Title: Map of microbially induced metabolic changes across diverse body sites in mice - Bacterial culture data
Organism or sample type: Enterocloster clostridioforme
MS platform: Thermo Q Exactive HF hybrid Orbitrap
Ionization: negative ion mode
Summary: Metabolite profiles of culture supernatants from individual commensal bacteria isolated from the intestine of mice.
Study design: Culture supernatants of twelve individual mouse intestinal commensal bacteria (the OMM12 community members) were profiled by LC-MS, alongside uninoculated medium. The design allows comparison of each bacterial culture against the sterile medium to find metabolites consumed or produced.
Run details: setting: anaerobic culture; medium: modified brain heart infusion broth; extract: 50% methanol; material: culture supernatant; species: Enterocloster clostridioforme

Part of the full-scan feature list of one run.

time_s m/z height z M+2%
506 630.305 4.8e4 - -
506 276.119 3.6e4 - -
506 132.867 2.8e4 - -
506 171.006 2.7e4 - -
506 511.322 2.2e4 - -
506 421.244 1.3e4 - -
506 465.208 1.2e4 - -
506 529.260 1.1e4 - -
506 274.103 1.1e4 - -
506 474.218 1.1e4 - -
506 417.161 9.6e3 - -
507 210.087 8.4e4 - -
507 403.181 7.4e4 1 -
507 203.066 6.9e4 - -
507 676.303 2.5e4 - -
507 216.098 2.2e4 - -
507 557.310 1.4e4 - -
507 358.171 1.4e4 - -
507 296.085 1.4e4 - -
508 464.122 5.3e4 - -
508 260.087 5.0e4 - -
508 432.184 4.2e4 - -
508 365.194 2.9e4 - -
508 722.297 2.8e4 - -
508 435.234 2.6e4 1 -
508 419.176 1.3e4 - -
508 115.897 1.0e4 - -
508 246.108 4.3e4 - -
508 433.192 2.7e4 - -
508 373.171 2.6e4 - -
508 304.113 1.4e4 - -
508 454.301 1.3e4 - -
508 414.270 1.3e4 - -
508 488.197 1.2e4 - -
509 487.213 6.3e4 - -
509 547.224 6.2e4 - -
509 275.087 4.2e4 - -
509 460.203 3.8e4 1 -
509 320.171 3.4e4 - -
509 346.124 3.4e4 - -
509 385.171 2.9e4 - -
509 526.249 2.0e4 - -
509 161.056 1.7e4 - -
509 306.129 1.5e4 - -
509 355.233 1.4e4 - -
509 367.070 1.2e4 - -
509 465.244 1.2e4 - -
509 297.084 1.0e4 - -
509 313.150 9.9e3 - -
510 704.327 7.4e4 - -
510 368.192 6.0e4 - -
510 414.197 5.1e4 - -
510 357.224 2.2e4 - -
510 357.176 2.2e4 - -
510 524.324 1.9e4 - -
510 594.250 1.8e4 - -
510 544.223 1.8e4 - -
510 119.924 1.7e4 - -
510 273.119 1.4e4 - -
510 343.161 9.3e3 - -
511 219.061 6.2e4 - -
511 132.867 4.2e4 - -
511 352.197 3.3e4 - -
511 343.208 2.7e4 - -
511 134.864 2.6e4 - -
511 587.266 1.9e4 - -
511 262.103 1.8e4 - -
511 134.865 1.4e4 - -
511 691.231 1.2e4 - -
511 543.239 1.2e4 - -
511 486.291 9.9e3 - -
512 329.218 7.9e4 1 -
512 88.040 7.5e4 - -
512 232.093 7.2e4 - -
512 358.106 6.3e4 - -
512 343.233 4.9e4 - -
512 487.286 4.4e4 - -
512 259.103 3.7e4 - -
512 433.155 2.8e4 - -
512 202.082 2.3e4 - -
512 341.145 2.1e4 - -
512 329.145 1.8e4 - -
512 200.017 1.5e4 - -
512 326.168 1.3e4 - -
512 400.182 1.2e4 - -
512 115.003 1.1e4 - -
512 115.944 9.5e3 - -
512 396.187 3.4e4 - -
512 261.071 2.2e4 - -
512 387.234 2.2e4 - -
512 429.197 2.0e4 - -
512 336.166 1.9e4 - -
512 623.247 1.5e4 - -
512 218.077 1.4e4 - -
513 257.124 8.1e4 1 5
513 324.166 6.3e4 - -
513 559.234 5.5e4 1 -
513 136.891 4.6e4 - -
513 290.098 2.8e4 - -
513 543.687 2.6e4 - -
513 171.910 2.4e4 - -
513 78.959 2.3e4 - -
513 238.993 1.8e4 - -
513 453.208 1.6e4 - -
513 135.894 1.5e4 - -
513 196.901 9.3e3 - -
514 415.229 2.6e4 - -
514 549.276 1.9e4 - -
514 309.004 1.7e4 - -
514 331.124 1.4e4 - -
515 575.229 8.2e4 1 -
515 359.228 7.9e4 1 -
515 253.986 4.2e4 - -
515 423.161 3.9e4 2 -
515 222.048 3.9e4 - -
515 420.233 3.8e4 1 -
515 688.349 3.4e4 1 -
515 310.150 3.2e4 - -
515 155.058 2.8e4 - -
515 191.986 2.4e4 - -
515 93.045 2.1e4 - -
515 209.997 1.9e4 - -
515 215.066 1.5e4 - -
515 110.072 9.7e3 - -
515 373.190 5.0e4 - -
515 257.064 5.0e4 - -
515 114.949 4.6e4 - -
515 276.137 4.3e4 - -
515 203.928 4.3e4 1 -
515 333.140 3.0e4 - -
515 159.938 2.0e4 - -
515 400.229 1.9e4 - -
515 698.308 1.7e4 - -
515 451.229 1.6e4 - -
515 381.187 1.5e4 - -
515 84.938 1.3e4 - -
516 644.305 7.9e4 - -
516 102.932 7.5e4 - -
516 711.402 7.0e4 1 -
516 374.130 6.8e4 - -
516 344.090 3.8e4 - -
516 128.928 2.7e4 - -
516 373.219 2.0e4 - -
516 200.933 1.9e4 - -
516 289.114 1.8e4 - -
516 100.952 1.5e4 - -
516 102.937 1.5e4 - -
516 531.258 1.5e4 - -
516 174.933 1.3e4 - -
516 430.229 1.2e4 - -
516 414.245 1.1e4 - -
516 115.020 9.4e3 - -
516 347.174 9.3e3 - -
517 301.187 8.8e4 - -
517 372.223 5.7e4 1 -
517 308.160 3.6e4 - -
517 502.249 1.8e4 - -
517 341.218 1.3e4 - -
517 399.234 1.2e4 - -
517 425.213 1.2e4 - -
517 443.260 1.0e4 - -
517 386.239 8.6e4 - -
517 332.030 7.7e4 - -
517 161.045 6.6e4 - -
517 201.033 4.5e4 - -
517 359.192 4.4e4 - -
517 306.093 4.4e4 - -
517 228.020 4.0e4 - -
517 207.050 2.9e4 - -
517 335.156 2.3e4 - -
517 291.027 2.2e4 - -
517 340.161 2.2e4 - -
517 444.171 2.1e4 - -
517 416.249 2.0e4 - -
517 293.027 1.9e4 - -
517 147.066 1.8e4 - -
517 133.050 1.8e4 - -
517 473.271 1.6e4 - -
517 491.161 1.6e4 - -
517 274.176 1.5e4 - -
517 181.071 1.3e4 - -
517 401.213 1.2e4 - -
517 412.255 1.2e4 - -
517 429.245 1.1e4 - -
517 458.260 1.0e4 - -
517 442.265 9.2e3 - -
518 307.150 9.1e4 1 -
518 406.217 7.8e4 1 -
518 373.207 6.1e4 1 -
518 462.182 5.2e4 - -
518 317.145 4.3e4 - -
518 224.067 3.2e4 - -
518 404.140 3.2e4 - -
518 270.156 2.3e4 - -
518 500.281 2.2e4 - -
518 402.234 2.0e4 - -
518 389.130 1.9e4 - -
518 217.118 1.7e4 - -
518 460.276 1.3e4 - -
518 388.218 9.1e3 - -
